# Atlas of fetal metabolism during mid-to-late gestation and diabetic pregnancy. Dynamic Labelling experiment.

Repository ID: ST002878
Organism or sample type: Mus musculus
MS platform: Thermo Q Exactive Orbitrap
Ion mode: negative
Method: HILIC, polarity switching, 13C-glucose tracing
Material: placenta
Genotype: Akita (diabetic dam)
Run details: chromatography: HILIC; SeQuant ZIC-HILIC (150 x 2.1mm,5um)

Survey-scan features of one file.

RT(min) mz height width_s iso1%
8.13 267.957 6.9e4 20 -
8.13 140.070 6.8e4 34 -
8.13 324.944 6.7e4 17 -
8.13 171.999 6.7e4 20 -
8.13 243.048 6.5e4 31 -
8.13 246.967 6.1e4 20 -
8.13 511.105 5.0e4 14 -
8.13 283.931 3.1e4 24 -
8.13 160.024 2.5e4 17 -
8.13 177.039 2.4e4 24 -
8.13 306.066 2.0e4 13 -
8.13 186.112 2.0e4 896 -
8.13 136.990 1.6e4 17 -
8.13 74.989 1.6e4 51 -
8.19 589.021 1.3e5 14 -
8.19 198.052 1.3e5 13 -
8.19 201.985 9.6e4 24 -
8.19 346.975 9.3e4 17 -
8.19 318.986 8.3e4 17 -
8.19 210.985 8.2e4 20 -
8.19 306.988 6.2e4 14 -
8.19 270.967 6.0e4 14 -
8.19 487.994 5.5e4 17 -
8.19 78.955 4.6e4 17 -
8.19 240.017 3.8e4 10 -
8.19 122.034 3.7e4 30 -
8.19 279.915 3.6e4 14 -
8.19 392.012 3.5e4 17 -
8.19 399.045 3.5e4 14 -
8.19 276.083 3.2e4 13 -
8.19 228.027 2.6e4 17 -
8.19 463.976 2.5e4 14 -
8.19 503.998 2.3e4 14 -
8.19 313.003 2.1e4 24 -
8.19 197.969 2.1e4 14 -
8.19 185.117 2.0e4 909 -
8.19 213.077 2.0e4 69 -
8.19 94.028 1.7e4 53 -
8.24 466.012 2.0e5 17 -
8.24 444.030 1.8e5 14 -
8.24 180.003 1.4e5 20 -
8.24 263.941 1.3e5 23 -
8.24 351.098 1.2e5 20 -
8.24 340.996 1.2e5 17 -
8.24 140.005 1.1e5 13 -
8.24 241.959 1.1e5 20 -
8.24 140.016 9.9e4 17 -
8.24 105.018 8.7e4 27 -
8.24 246.072 7.7e4 17 -
8.24 355.932 7.0e4 17 -
8.24 290.967 6.9e4 17 -
8.24 177.966 6.9e4 23 -
8.24 141.008 6.4e4 20 -
8.24 337.077 6.1e4 20 -
8.24 221.059 5.1e4 17 -
8.24 103.002 4.9e4 50 -
8.24 281.952 4.8e4 23 -
8.24 323.061 3.5e4 13 -
8.24 384.965 3.2e4 14 -
8.24 148.042 2.5e4 13 -
8.24 404.959 2.4e4 14 -
8.24 215.055 2.2e4 44 -
8.30 400.988 1.8e5 10 -
8.30 422.970 1.4e5 13 -
8.30 297.954 1.2e5 13 -
8.30 439.084 9.1e4 13 -
8.30 279.944 6.4e4 13 -
8.30 231.026 5.4e4 16 -
8.30 545.978 5.1e4 13 -
8.30 228.061 4.2e4 17 -
8.30 123.901 4.0e4 158 -
8.30 303.093 3.3e4 14 -
8.30 163.023 3.2e4 44 -
8.30 416.962 2.2e4 17 -
8.30 181.979 2.0e4 14 -
8.30 108.055 1.8e4 76 -
8.30 118.008 1.4e4 33 -
8.30 177.091 1.4e4 17 -
8.35 140.916 1.9e5 23 -
8.35 357.946 1.4e5 17 -
8.35 266.087 1.2e5 20 -
8.35 232.021 1.0e5 20 -
8.35 622.067 9.6e4 17 -
8.35 138.979 7.5e4 27 -
8.35 326.988 6.3e4 13 -
8.35 275.943 5.1e4 13 -
8.35 663.046 4.0e4 13 -
8.35 361.917 3.1e4 17 -
8.35 319.907 1.9e4 17 -
8.35 205.159 1.4e4 23 -
8.41 379.928 1.3e5 17 -
8.41 303.933 5.1e4 27 -
8.41 273.156 3.5e4 17 -
8.41 114.998 3.3e4 20 -
8.41 395.902 3.0e4 17 -
8.41 399.902 2.8e4 17 -
8.41 401.910 2.5e4 23 -
8.41 185.075 2.1e4 20 -
8.41 149.059 1.5e4 20 -
8.46 238.976 1.1e5 16 -
8.46 274.025 9.9e4 10 -
8.46 252.972 8.9e4 17 -
8.46 72.992 8.6e4 26 -
8.46 118.012 7.8e4 23 -
8.46 154.995 6.6e4 17 -
8.46 499.887 5.7e4 16 -
8.46 477.905 5.4e4 20 -
8.46 386.968 4.6e4 37 -
8.46 96.971 4.3e4 20 -
8.46 136.984 3.9e4 17 -
8.46 597.863 3.3e4 13 -
8.46 515.860 2.9e4 13 -
8.46 575.881 2.8e4 13 -
8.46 521.868 1.7e4 13 -
8.52 198.917 2.1e5 27 -
8.52 314.904 2.0e5 16 -
8.52 118.950 2.0e5 30 -
8.52 189.050 1.8e5 23 -
8.52 254.912 1.7e5 20 -
8.52 236.902 1.7e5 20 -
8.52 336.886 1.6e5 20 -
8.52 133.018 1.4e5 23 -
8.52 308.056 1.1e5 30 -
8.52 356.998 9.5e4 17 -
8.52 220.899 9.3e4 30 -
8.52 136.961 9.3e4 30 -
8.52 285.048 8.7e4 16 -
8.52 316.953 8.2e4 16 -
8.52 296.122 7.8e4 13 -
8.52 232.129 7.7e4 13 -
8.52 220.882 7.7e4 20 -
8.52 292.923 7.5e4 16 -
8.52 434.862 7.3e4 17 -
8.52 746.281 6.9e4 16 -
8.52 238.909 6.4e4 37 -
8.52 456.845 6.3e4 17 -
8.52 378.980 6.3e4 20 -
8.52 318.876 6.1e4 23 -
8.52 158.924 5.8e4 30 -
8.52 254.936 5.8e4 13 -
8.52 372.116 5.7e4 13 -
8.52 98.972 5.6e4 27 -
8.52 334.879 5.2e4 13 -
8.52 96.972 4.9e4 23 -
8.52 196.894 4.3e4 13 -
8.52 307.150 3.9e4 17 -
8.52 314.879 3.9e4 13 -
8.52 356.860 3.8e4 17 -
8.52 134.924 3.4e4 33 -
8.52 232.901 3.2e4 16 -
8.52 276.894 3.1e4 27 -
8.52 236.873 3.0e4 23 -
8.52 451.124 3.0e4 13 -
8.52 272.947 2.8e4 13 -
8.52 396.852 2.5e4 20 -
8.52 358.868 2.4e4 20 -
8.52 190.971 1.8e4 14 -
8.52 175.945 1.7e4 37 -
8.57 262.032 1.9e5 23 14
8.57 279.566 1.8e5 20 24
8.57 260.891 7.9e4 33 -
8.57 348.025 5.4e4 14 -
8.57 261.037 5.3e4 17 -
8.57 582.120 5.1e4 17 -
8.57 202.118 4.7e4 20 -
8.57 158.943 4.6e4 61 -
8.57 336.060 4.4e4 14 -
8.57 208.017 4.2e4 23 -
8.57 422.024 4.1e4 14 -
8.57 387.116 3.6e4 14 -
8.57 340.857 2.8e4 20 -
8.57 352.860 2.5e4 13 -
8.57 286.012 2.4e4 47 -
8.57 156.102 2.3e4 161 -
8.63 133.007 2.0e5 23 -
8.63 195.991 7.2e4 27 -
8.63 467.033 6.7e4 13 -
8.63 274.954 3.6e4 17 -
8.63 348.954 3.5e4 23 -
8.63 300.884 3.1e4 17 -
8.63 276.865 2.5e4 20 -
8.63 298.876 2.2e4 44 -
8.63 169.086 2.0e4 866 -
8.63 108.044 1.6e4 17 -
8.69 133.019 1.2e5 23 -
8.69 313.968 7.4e4 17 -
8.69 306.083 6.6e4 14 -
8.69 392.941 6.2e4 17 -
8.69 240.889 2.7e4 78 -
8.69 398.129 2.6e4 17 -
8.69 167.943 2.3e4 74 -
8.74 504.082 1.7e5 20 14
8.74 292.042 1.5e5 17 -
8.74 235.990 1.3e5 17 -
8.74 199.000 7.3e4 17 -
8.74 143.045 5.2e4 17 -
8.74 138.986 2.7e4 33 -
8.74 177.033 2.7e4 13 -
8.80 299.014 2.0e5 13 -
8.80 395.062 1.8e5 13 -
